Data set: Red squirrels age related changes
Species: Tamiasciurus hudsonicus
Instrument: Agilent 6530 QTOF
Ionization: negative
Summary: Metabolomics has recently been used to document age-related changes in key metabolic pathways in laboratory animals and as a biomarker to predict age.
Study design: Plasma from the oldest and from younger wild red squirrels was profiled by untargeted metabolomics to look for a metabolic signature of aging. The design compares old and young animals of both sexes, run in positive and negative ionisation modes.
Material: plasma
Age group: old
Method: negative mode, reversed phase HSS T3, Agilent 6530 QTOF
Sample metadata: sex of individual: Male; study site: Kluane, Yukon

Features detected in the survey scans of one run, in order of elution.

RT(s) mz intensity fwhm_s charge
1009 345.227 1.7e3 6 1
1009 146.936 1.3e3 16 -
1010 547.221 2.3e3 6 1
1012 255.160 4.2e3 5 1
1012 391.198 1.6e3 6 1
1013 333.207 2.0e3 9 1
1013 257.176 2.2e3 6 1
1014 455.229 3.9e3 6 1
1015 653.352 1.4e3 4 1
1016 365.210 2.5e3 6 1
1016 397.220 2.0e3 6 1
1019 411.164 4.6e3 5 -
1019 401.135 2.1e3 6 -
1019 379.155 1.6e3 6 -
1019 531.282 1.5e3 4 -
1020 401.140 1.8e3 5 -
1021 530.280 4.8e3 8 -
1021 231.160 2.3e3 5 -
1022 265.852 1.7e3 80 -
1023 637.358 1.4e3 5 1
1023 335.221 1.3e3 6 -
1024 327.217 2.2e3 9 -
1025 407.280 2.1e3 5 1
1025 413.217 1.5e3 6 -
1026 185.118 8.5e3 9 1
1026 239.129 4.8e3 5 1
1027 239.127 4.1e3 6 1
1028 201.150 3.6e3 6 1
1028 493.244 1.4e3 5 1
1029 333.208 1.7e3 6 -
1029 550.322 1.9e3 6 1
1030 207.931 1.6e3 44 -
1030 625.359 1.5e3 6 1
1031 397.220 1.6e3 9 1
1032 331.244 2.0e3 4 -
1032 561.235 1.7e3 4 1
1032 438.226 1.5e3 10 1
1033 219.847 1.8e3 47 -
1033 215.165 2.9e3 5 1
1034 274.184 2.1e3 4 -
1034 301.202 4.4e3 5 -
1035 242.948 1.6e3 7 -
1036 201.889 1.3e3 82 -
1037 319.176 6.1e3 5 1
1037 331.191 2.9e3 6 1
1037 512.269 2.4e3 9 1
1037 514.282 2.0e3 7 -
1038 651.338 1.5e3 4 1
1039 327.217 1.4e3 10 -
1039 498.288 1.8e3 8 1
1040 347.186 2.3e3 5 -
1040 102.956 2.3e3 281 -
1040 514.273 1.8e3 6 1
1040 330.236 2.0e3 8 -
1040 279.866 1.3e3 30 -
1041 213.149 2.2e3 5 -
1041 280.621 1.3e3 24 -
1042 255.079 1.8e3 5 -
1043 269.839 1.8e3 86 -
1044 329.233 8.8e3 9 -
1044 175.022 1.9e3 22 -
1044 494.259 1.8e3 7 -
1045 587.192 7.2e3 5 1
1045 676.337 2.7e3 8 1
1045 690.316 4.3e3 16 -
1046 359.172 6.8e3 11 1
1046 177.164 1.4e3 4 -
1046 298.184 3.4e3 5 -
1047 691.320 1.8e3 15 -
1047 231.160 3.1e3 6 -
1047 344.655 2.2e3 16 2
1049 323.109 2.1e3 5 -
1049 270.058 1.8e3 5 -
1049 223.111 2.8e3 5 1
1049 141.128 2.5e3 5 -
1049 246.088 1.5e3 3 -
1050 245.092 7.0e3 5 -
1050 247.088 3.2e3 6 -
1050 397.257 3.1e3 3 1
1050 375.275 2.6e3 4 1
1050 317.094 1.9e3 6 -
1050 312.000 1.5e3 4 -
1050 413.217 1.5e3 5 -
1050 332.056 1.3e3 5 -
1053 333.207 3.1e3 5 1
1054 453.283 1.3e3 5 -
1055 241.180 2.6e3 5 1
1056 456.257 1.8e3 5 -
1057 469.228 1.7e3 17 -
1057 424.246 1.6e3 6 1
1057 287.222 8.9e3 5 1
1059 264.982 2.6e3 5 -
1059 221.946 2.6e3 308 -
1060 164.927 2.1e3 452 -
1060 266.981 1.4e3 6 -
1060 533.240 7.6e3 4 1
1061 541.338 1.9e3 5 -
1061 498.287 2.4e3 12 1
1062 201.148 1.3e3 6 -
1064 495.257 1.6e3 6 -
1066 309.171 3.8e3 6 1
1067 249.149 4.4e3 5 1
1068 331.195 1.8e3 5 -
1069 351.217 2.7e3 5 1
1070 293.175 6.1e3 5 1
1070 265.143 1.3e3 6 -
1071 491.300 3.7e3 5 1
1071 514.284 1.8e3 11 1
1072 333.206 2.3e3 5 1
1073 134.891 1.8e3 81 -
1074 495.259 1.3e3 6 1
1075 329.233 1.8e3 9 1
1075 242.945 1.9e3 23 -
1076 559.220 6.5e3 5 1
1077 461.207 1.7e3 6 1
1077 471.237 4.3e3 6 1
1077 449.254 3.1e3 4 1
1077 349.204 1.9e3 6 -
1077 355.211 1.4e3 5 -
1078 439.226 5.6e3 5 1
1078 289.121 1.3e3 17 -
1078 512.270 2.3e3 12 -
1078 342.211 1.7e3 5 1
1078 233.861 1.6e3 38 -
1079 627.375 2.4e3 5 1
1080 173.926 1.4e3 11 -
1081 551.323 6.0e3 5 1
1081 531.310 4.2e3 5 1
1083 273.171 1.3e3 5 -
1084 350.104 2.7e3 5 1
1084 134.864 1.7e3 34 -
1085 567.316 1.3e3 32 -
1086 242.947 1.9e3 12 -
1086 525.343 2.2e3 4 -
1086 405.265 1.7e3 6 1
1086 215.165 1.4e3 6 -
1087 564.339 6.7e3 6 1
1087 327.217 2.5e3 7 1
1088 243.160 6.0e3 5 1
1088 496.273 3.4e3 10 -
1089 257.175 4.2e3 5 1
1090 242.945 1.6e3 3 -
1091 530.280 2.4e3 11 1
1092 371.187 2.6e3 4 1
1092 180.973 2.7e3 392 -
1092 344.655 2.5e3 36 2
1092 329.232 2.3e3 8 -
1092 201.149 2.1e3 4 -
1095 331.192 7.5e3 5 1
1096 691.320 1.8e3 55 -
1097 285.126 7.1e3 19 1
1097 449.182 4.7e3 5 1
1098 333.207 5.2e3 6 1
1098 281.136 1.9e3 5 -
1099 498.289 7.8e3 8 1
1099 259.191 2.6e3 5 1
1099 255.161 2.3e3 4 -
1099 248.961 1.8e3 89 -
1099 265.852 1.4e3 44 -
1099 255.158 2.1e3 6 -
1099 491.262 2.0e3 4 1
1100 465.214 2.5e3 5 1
1100 459.251 2.3e3 6 -
1100 233.863 1.4e3 5 -
1100 651.338 1.4e3 10 1
1101 637.359 3.3e3 4 1
1102 541.338 5.4e3 5 1
1102 531.308 2.2e3 5 1
1103 329.232 2.0e3 5 1
1103 242.946 2.0e3 14 -
1103 671.292 1.7e3 11 1
1103 407.280 5.4e3 4 1
1103 375.185 1.7e3 19 -
1103 416.261 1.5e3 6 -
1104 325.201 2.2e3 4 1
1104 469.279 1.4e3 4 1
1105 512.268 1.3e3 10 -
1106 405.263 2.5e3 5 1
1106 279.867 1.6e3 31 -
1107 235.858 1.6e3 11 -
1107 178.977 1.8e3 23 -
1108 413.218 2.9e3 5 1
1109 215.869 3.1e3 12 -
1109 640.228 2.2e3 9 1
1109 712.235 1.9e3 8 -
1109 265.851 1.9e3 14 -
1109 170.870 1.7e3 9 -
1109 650.259 5.9e3 8 1
1109 477.250 1.6e3 5 -
1109 187.874 1.6e3 10 -
1109 718.247 1.3e3 17 1
1110 644.243 4.9e3 14 1
1110 201.889 2.1e3 12 -
1110 217.865 2.0e3 20 -
1110 125.873 1.9e3 8 -
1110 221.843 1.9e3 15 -
1110 203.885 1.5e3 12 -
1110 179.841 1.5e3 11 -
1111 207.836 6.8e3 13 1
1111 361.187 2.2e3 15 1
